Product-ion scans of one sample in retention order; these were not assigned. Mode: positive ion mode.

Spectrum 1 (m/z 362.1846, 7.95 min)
362.184 : 100;
360.362 : 40;
360.241 : 9;
340.321 : 6;
312.140 : 27;
304.109 : 7;
303.114 : 43;
298.158 : 27;
285.101 : 46;
284.260 : 9;
283.271 : 13;
268.299 : 8;
257.120 : 47;
249.129 : 10;
248.118 : 26;
234.124 : 10;
233.168 : 9;
207.076 : 16;
203.018 : 6;
202.105 : 10;
193.099 : 8;
167.995 : 7

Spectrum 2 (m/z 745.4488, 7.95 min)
743.374 : 16;
605.544 : 37;
604.538 : 63;
603.533 : 86;
577.518 : 27;
575.508 : 16;
567.308 : 17;
458.282 : 31;
457.277 : 61;
440.276 : 19;
439.270 : 60;
422.257 : 18;
421.256 : 22;
362.184 : 16;
339.284 : 19;
329.228 : 49;
312.301 : 13;
311.292 : 71;
311.218 : 19;
247.155 : 14;
229.143 : 50;
211.132 : 100

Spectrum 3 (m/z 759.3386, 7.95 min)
759.339 : 82;
724.581 : 4;
724.354 : 3;
723.642 : 3;
723.591 : 6;
723.360 : 12;
665.389 : 3;
620.559 : 3;
619.560 : 4;
618.558 : 4;
617.546 : 7;
590.527 : 3;
589.523 : 9;
587.498 : 3;
577.469 : 3;
362.698 : 5;
357.102 : 3;
328.164 : 3;
311.290 : 3;
195.002 : 3;
185.074 : 3;
184.074 : 100

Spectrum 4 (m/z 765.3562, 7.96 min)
762.365 : 5;
724.218 : 3;
714.419 : 2;
710.670 : 2;
709.403 : 12;
708.401 : 36;
707.529 : 4;
707.398 : 100;
707.330 : 3;
625.547 : 3;
602.862 : 2;
592.533 : 4;
591.533 : 15;
589.518 : 3;
578.520 : 4;
577.527 : 16;
569.768 : 3;
326.286 : 3;
303.151 : 3;
283.274 : 5;
256.057 : 3;
240.251 : 2

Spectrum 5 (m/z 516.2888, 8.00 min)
516.290 : 20;
436.215 : 4;
435.215 : 31;
434.212 : 100;
434.130 : 2;
356.163 : 2;
330.149 : 8;
329.137 : 6;
328.171 : 5;
283.260 : 4;
271.015 : 2;
249.117 : 2;
225.129 : 3

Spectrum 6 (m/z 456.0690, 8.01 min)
312.988 : 5;
291.081 : 5;
290.087 : 18;
289.082 : 100;
274.052 : 2;
273.061 : 7;
272.056 : 32;
257.107 : 6;
256.101 : 10;
255.094 : 34;
244.024 : 2;
239.077 : 2;
228.084 : 4;
227.067 : 3;
209.002 : 8;
208.008 : 14;
207.004 : 89;
194.008 : 2;
191.995 : 15;
182.008 : 14;
181.001 : 12;
179.994 : 30

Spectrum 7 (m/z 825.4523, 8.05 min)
653.545 : 13;
612.475 : 12;
566.535 : 13;
555.876 : 10;
479.221 : 59;
458.290 : 13;
457.276 : 12;
417.268 : 14;
369.177 : 26;
361.121 : 22;
353.157 : 17;
351.174 : 10;
339.179 : 12;
329.239 : 11;
305.125 : 14;
293.179 : 11;
269.090 : 16;
230.144 : 14;
229.143 : 100;
214.131 : 12;
211.133 : 83;
175.109 : 20

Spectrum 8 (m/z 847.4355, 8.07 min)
847.435 : 100;
843.438 : 3;
831.620 : 2;
816.378 : 2;
809.002 : 2;
808.002 : 41;
787.513 : 3;
765.947 : 2;
654.410 : 2;
615.511 : 2;
603.538 : 2;
590.522 : 2;
523.950 : 2;
510.256 : 1;
453.471 : 2;
427.161 : 2;
359.234 : 2;
347.250 : 2;
330.234 : 2;
330.116 : 2;
299.261 : 2;
270.124 : 2

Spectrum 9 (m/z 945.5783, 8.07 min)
943.983 : 15;
686.427 : 13;
682.621 : 21;
575.510 : 20;
567.324 : 13;
458.280 : 27;
457.283 : 58;
439.268 : 56;
404.249 : 12;
357.184 : 24;
353.200 : 15;
339.179 : 19;
329.230 : 37;
321.173 : 18;
261.172 : 19;
243.159 : 24;
230.147 : 23;
229.143 : 74;
212.141 : 12;
211.133 : 100;
195.004 : 12;
193.122 : 13

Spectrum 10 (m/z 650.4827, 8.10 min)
648.432 : 7;
570.282 : 6;
548.286 : 18;
479.210 : 6;
467.215 : 6;
466.214 : 13;
449.171 : 5;
370.316 : 6;
350.185 : 12;
349.187 : 7;
345.120 : 9;
329.116 : 7;
308.266 : 13;
307.265 : 100;
300.289 : 7;
283.269 : 8;
279.095 : 6;
268.109 : 11;
239.042 : 6;
223.178 : 6;
210.974 : 5;
209.149 : 11

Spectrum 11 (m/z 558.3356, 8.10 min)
555.866 : 11;
555.444 : 14;
555.381 : 10;
531.819 : 16;
443.242 : 10;
436.342 : 12;
343.201 : 72;
342.327 : 32;
341.321 : 37;
336.316 : 9;
267.093 : 9;
259.039 : 17;
255.152 : 13;
253.140 : 10;
240.144 : 53;
239.145 : 100;
225.130 : 10;
215.045 : 12;
209.135 : 10;
195.082 : 10;
189.161 : 12;
175.045 : 10

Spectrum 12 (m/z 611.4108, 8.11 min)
611.411 : 100;
609.381 : 1;
609.329 : 3;
594.203 : 1;
577.434 : 1;
549.510 : 1;
515.331 : 1;
486.308 : 1;
481.393 : 1;
470.408 : 1;
430.259 : 1;
318.218 : 1;
311.291 : 1;
309.275 : 1;
307.257 : 2;
295.267 : 1;
284.269 : 5;
283.263 : 16;
239.155 : 1;
219.121 : 1;
216.139 : 1;
196.086 : 1

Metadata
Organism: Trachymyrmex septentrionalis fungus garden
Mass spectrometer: maXis
This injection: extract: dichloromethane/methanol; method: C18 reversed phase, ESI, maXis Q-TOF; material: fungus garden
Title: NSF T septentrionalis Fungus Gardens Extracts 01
